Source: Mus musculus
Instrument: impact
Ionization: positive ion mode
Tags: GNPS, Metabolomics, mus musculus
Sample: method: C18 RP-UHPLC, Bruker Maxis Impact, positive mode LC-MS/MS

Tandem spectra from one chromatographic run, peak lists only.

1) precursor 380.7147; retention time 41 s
136.0620 / 14, 145.0964 / 4, 147.1119 / 2, 148.0614 / 2, 155.0821 / 2, 162.0774 / 23, 173.0925 / 4, 188.0570 / 14, 192.0520 / 16, 201.0866 / 2, 206.0671 / 10, 234.0621 / 18, 252.0732 / 100, 253.0752 / 5, 260.1965 / 2, 329.1462 / 2

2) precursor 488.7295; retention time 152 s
70.0648 / 3, 103.0536 / 2, 120.0804 / 100, 121.0837 / 10, 129.0654 / 5, 140.0819 / 4, 158.0925 / 3, 173.0564 / 4, 175.1189 / 11, 177.1016 / 14, 191.1181 / 6, 205.0957 / 4, 212.1404 / 3, 219.1137 / 2, 231.0610 / 2, 244.0930 / 3, 255.1456 / 32, 256.1484 / 5, 272.1720 / 9, 276.1352 / 6, 288.0830 / 8, 326.1848 / 4, 343.2096 / 26, 344.2131 / 5, 359.1208 / 4, 458.2354 / 13, 459.2395 / 3

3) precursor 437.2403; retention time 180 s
84.0795 / 5, 86.0957 / 14, 102.0534 / 4, 110.0723 / 10, 120.0808 / 59, 129.1041 / 10, 130.0486 / 7, 136.0773 / 8, 148.0383 / 7, 155.0835 / 4, 173.0913 / 4, 175.1179 / 5, 189.0876 / 4, 191.1191 / 33, 201.1226 / 5, 215.1374 / 5, 219.1142 / 12, 219.1359 / 9, 258.1458 / 4, 366.1544 / 4, 437.2368 / 100

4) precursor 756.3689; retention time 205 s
86.0948 / 6, 102.0534 / 7, 110.0730 / 6, 136.0763 / 24, 141.0638 / 7, 173.0938 / 10, 187.1081 / 7, 187.1443 / 9, 201.0875 / 5, 201.1249 / 8, 258.1083 / 7, 266.1292 / 7, 292.1308 / 6, 389.7084 / 6, 446.7456 / 5, 481.7651 / 8, 546.2842 / 6, 575.3018 / 8, 600.2956 / 8, 610.8230 / 7, 613.8103 / 6, 620.8217 / 6, 664.3234 / 6, 674.8361 / 8, 699.8370 / 7, 700.3171 / 7, 720.8500 / 6, 742.3659 / 11, 742.8732 / 8, 743.3639 / 9, 747.3671 / 18, 747.8660 / 12, 748.3738 / 9, 756.3679 / 100

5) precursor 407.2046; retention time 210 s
70.0654 / 4, 84.0805 / 5, 86.0953 / 5, 103.0567 / 3, 104.0548 / 7, 110.0716 / 5, 120.0809 / 100, 121.0841 / 10, 127.0873 / 4, 129.1009 / 10, 130.0881 / 10, 143.0820 / 5, 147.1110 / 7, 155.0822 / 23, 159.0913 / 4, 162.0905 / 4, 172.1134 / 3, 177.1032 / 5, 191.0891 / 3, 207.1127 / 7, 219.0803 / 3, 274.1585 / 3, 286.1262 / 3, 294.1864 / 4, 295.1844 / 3, 351.1995 / 6, 352.2057 / 3

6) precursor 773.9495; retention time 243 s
86.0970 / 3, 102.0561 / 3, 126.0225 / 33, 147.1162 / 2, 159.1186 / 3, 161.1340 / 5, 173.1309 / 4, 183.1512 / 2, 199.1478 / 3, 208.0690 / 3, 215.1439 / 3, 221.1273 / 3, 302.1548 / 3, 314.1404 / 3, 319.2472 / 7, 320.2550 / 2, 337.2548 / 27, 338.2559 / 6, 354.1694 / 2, 355.2646 / 20, 356.2686 / 7, 373.2752 / 3, 450.2705 / 3, 462.2685 / 60, 463.2727 / 14, 464.2643 / 4, 480.2797 / 100, 481.2806 / 31, 482.2829 / 7, 498.2932 / 12, 499.2874 / 3, 515.7462 / 9, 554.2457 / 3, 572.2556 / 2

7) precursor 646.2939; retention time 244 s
70.0656 / 5, 86.0979 / 6, 110.0703 / 13, 120.0826 / 13, 129.1045 / 5, 136.0753 / 6, 155.0827 / 6, 173.0929 / 9, 175.1149 / 5, 183.1154 / 6, 185.1684 / 6, 195.0900 / 7, 207.1156 / 13, 217.1337 / 6, 221.1314 / 6, 263.1053 / 8, 367.1332 / 7, 373.1711 / 12, 386.1847 / 6, 400.1714 / 5, 400.2069 / 6, 478.1960 / 6, 501.2092 / 5, 536.2330 / 7, 552.2353 / 36, 553.2349 / 14, 554.2490 / 100, 555.2508 / 34, 556.2488 / 14, 570.2420 / 20, 572.2557 / 38, 573.2562 / 12, 579.5989 / 5

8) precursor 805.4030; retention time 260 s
86.0979 / 4, 120.0808 / 100, 121.0833 / 12, 136.0742 / 6, 171.1152 / 4, 175.1212 / 16, 187.1079 / 84, 188.1130 / 8, 215.1038 / 88, 216.1063 / 6, 233.1665 / 31, 245.1229 / 5, 261.1615 / 14, 262.1544 / 10, 277.1570 / 4, 288.1357 / 13, 293.1133 / 5, 306.1448 / 9, 317.1515 / 11, 318.1854 / 7, 362.1730 / 85, 363.1740 / 13, 391.2346 / 7, 401.2205 / 5, 419.2047 / 5, 425.2170 / 13, 475.2560 / 13, 532.2795 / 9, 554.2593 / 16, 615.3165 / 5, 625.3295 / 4, 698.3533 / 6, 698.8521 / 6, 717.3265 / 26, 718.3326 / 8, 796.3912 / 4

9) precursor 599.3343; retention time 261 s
86.0976 / 14, 129.0993 / 6, 136.0760 / 5, 183.1489 / 10, 199.1069 / 14, 200.1384 / 5, 211.1524 / 8, 228.1345 / 11, 229.1551 / 100, 230.1561 / 14, 233.0970 / 7, 256.1314 / 13, 261.0905 / 10, 262.0991 / 6, 263.0910 / 7, 341.2184 / 15, 342.2231 / 6, 357.1743 / 6, 369.2150 / 6, 374.1791 / 10, 460.2377 / 5, 462.2684 / 7, 488.2213 / 12, 489.2161 / 7, 573.2712 / 6

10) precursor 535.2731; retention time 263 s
126.0223 / 11, 145.1020 / 3, 148.0043 / 58, 159.1178 / 4, 199.1490 / 6, 208.0651 / 9, 209.1339 / 5, 213.1647 / 5, 227.1435 / 10, 227.1792 / 4, 319.2436 / 13, 320.2440 / 3, 337.2542 / 43, 338.2587 / 10, 354.1720 / 3, 359.2363 / 4, 368.1904 / 3, 395.2567 / 15, 396.2581 / 3, 413.2690 / 23, 414.2778 / 4, 462.2697 / 100, 463.2724 / 36, 464.2723 / 7, 480.2788 / 12, 481.2894 / 4, 484.2522 / 33, 485.2546 / 6, 498.2895 / 3, 500.2159 / 18, 501.2199 / 6, 502.2618 / 18, 503.2601 / 3, 518.2279 / 14, 519.2298 / 4, 520.2739 / 15

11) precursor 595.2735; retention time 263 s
337.2568 / 3, 540.2497 / 3, 554.2512 / 16, 555.2478 / 8, 572.2575 / 100, 573.2618 / 30, 574.2589 / 11, 575.2599 / 2

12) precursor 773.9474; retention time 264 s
126.0220 / 5, 208.0650 / 3, 227.1447 / 3, 319.2437 / 4, 337.2550 / 24, 338.2583 / 5, 352.1592 / 2, 462.2696 / 100, 463.2723 / 30, 464.2717 / 9, 465.2699 / 2, 480.2799 / 26, 481.2842 / 8, 482.2820 / 3, 498.2913 / 11, 499.2928 / 4, 516.3012 / 4

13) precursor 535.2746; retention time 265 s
126.0224 / 10, 148.0038 / 65, 199.1510 / 3, 208.0632 / 8, 209.1344 / 4, 211.1468 / 3, 213.1658 / 4, 227.1448 / 10, 227.1816 / 4, 248.0947 / 3, 319.2434 / 12, 320.2473 / 4, 337.2544 / 45, 338.2565 / 10, 352.1585 / 3, 359.2335 / 3, 377.2473 / 4, 395.2565 / 19, 396.2604 / 4, 413.2683 / 25, 414.2689 / 7, 462.2699 / 100, 463.2740 / 29, 464.2695 / 7, 465.2697 / 3, 480.2773 / 9, 484.2506 / 43, 485.2517 / 9, 500.2151 / 11, 501.2162 / 4, 502.2614 / 26, 503.2651 / 5, 518.2280 / 11, 519.2329 / 3, 520.2729 / 16, 521.2698 / 4

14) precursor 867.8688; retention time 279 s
104.0521 / 8, 120.0804 / 12, 173.1285 / 100, 174.1309 / 6, 201.1244 / 62, 202.1293 / 8, 215.1450 / 5, 229.1215 / 6, 347.1628 / 5, 351.1199 / 6, 362.1045 / 12, 378.1307 / 10, 447.1973 / 7, 452.1636 / 10, 544.2205 / 6, 562.2233 / 7, 563.2377 / 6, 567.1971 / 13, 680.2699 / 9, 768.3047 / 6, 827.3407 / 15, 828.3517 / 7, 867.8734 / 11

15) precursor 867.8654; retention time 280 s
101.0726 / 5, 104.0532 / 5, 120.0839 / 6, 173.1286 / 100, 174.1324 / 10, 200.1041 / 7, 201.1240 / 58, 202.1311 / 7, 203.1241 / 8, 219.0800 / 5, 247.0749 / 7, 263.0997 / 6, 347.1798 / 7, 362.1012 / 18, 413.2437 / 5, 447.1938 / 6, 449.1739 / 7, 452.1672 / 8, 481.1801 / 5, 567.1938 / 6, 568.1988 / 7, 680.2784 / 10, 709.2963 / 5, 767.8090 / 8, 768.3145 / 6, 768.8038 / 7, 827.3456 / 9, 859.3706 / 5

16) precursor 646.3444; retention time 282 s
70.0649 / 4, 86.0966 / 3, 104.0549 / 3, 120.0805 / 3, 149.0779 / 3, 169.1339 / 4, 183.1516 / 2, 185.1285 / 5, 211.1476 / 4, 215.1404 / 100, 216.1435 / 14, 258.1120 / 12, 260.1071 / 8, 277.1166 / 3, 279.1180 / 4, 316.1697 / 3, 328.2262 / 4, 329.2271 / 2, 331.1459 / 4, 333.1976 / 3, 388.1580 / 3, 389.1502 / 7, 390.1542 / 3, 392.2017 / 4, 405.1816 / 7, 408.1638 / 2, 409.1664 / 3, 443.2031 / 3, 444.2270 / 2, 460.1918 / 4, 519.1949 / 3, 536.2197 / 6, 573.2718 / 6, 574.2770 / 3, 592.2927 / 3, 607.2503 / 3

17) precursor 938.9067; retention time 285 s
104.0512 / 4, 120.0786 / 5, 173.1286 / 52, 174.1314 / 8, 201.1252 / 35, 202.1274 / 7, 247.0755 / 4, 276.1440 / 3, 287.1448 / 6, 299.1410 / 70, 300.1460 / 10, 332.1616 / 5, 362.1075 / 15, 447.1904 / 4, 461.1632 / 5, 475.1733 / 100, 476.1763 / 25, 477.1805 / 9, 493.1890 / 6, 495.1896 / 5, 509.1718 / 4, 562.2182 / 6, 585.2801 / 4, 594.2379 / 8, 595.2369 / 5, 709.2719 / 16, 710.2764 / 5, 762.3129 / 4, 822.3537 / 8, 838.8378 / 5, 839.3600 / 4, 839.8551 / 7, 938.9072 / 12

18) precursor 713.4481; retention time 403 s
713.4489 / 100

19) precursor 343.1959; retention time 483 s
71.9526 / 4, 211.0610 / 5, 229.0772 / 8, 343.1965 / 100

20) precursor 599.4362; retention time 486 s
319.1971 / 16, 320.1967 / 3, 337.2065 / 100, 338.2099 / 20, 339.2134 / 3, 355.2164 / 15, 356.2198 / 5

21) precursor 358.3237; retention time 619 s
115.9652 / 4, 117.9601 / 3, 161.0943 / 5, 163.1118 / 4, 203.1432 / 16, 217.1614 / 6, 219.1756 / 100, 220.1782 / 14, 233.1905 / 5, 245.1900 / 4, 273.2208 / 10, 343.2988 / 9

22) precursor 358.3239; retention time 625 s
115.9639 / 3, 161.1022 / 6, 163.1107 / 7, 203.1427 / 11, 205.1578 / 6, 217.1566 / 12, 219.1748 / 100, 220.1805 / 13, 245.1962 / 4, 273.2199 / 13, 301.2534 / 4, 343.2989 / 23

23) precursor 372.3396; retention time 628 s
177.1264 / 4, 217.1604 / 27, 218.1616 / 5, 233.1900 / 100, 234.1942 / 10
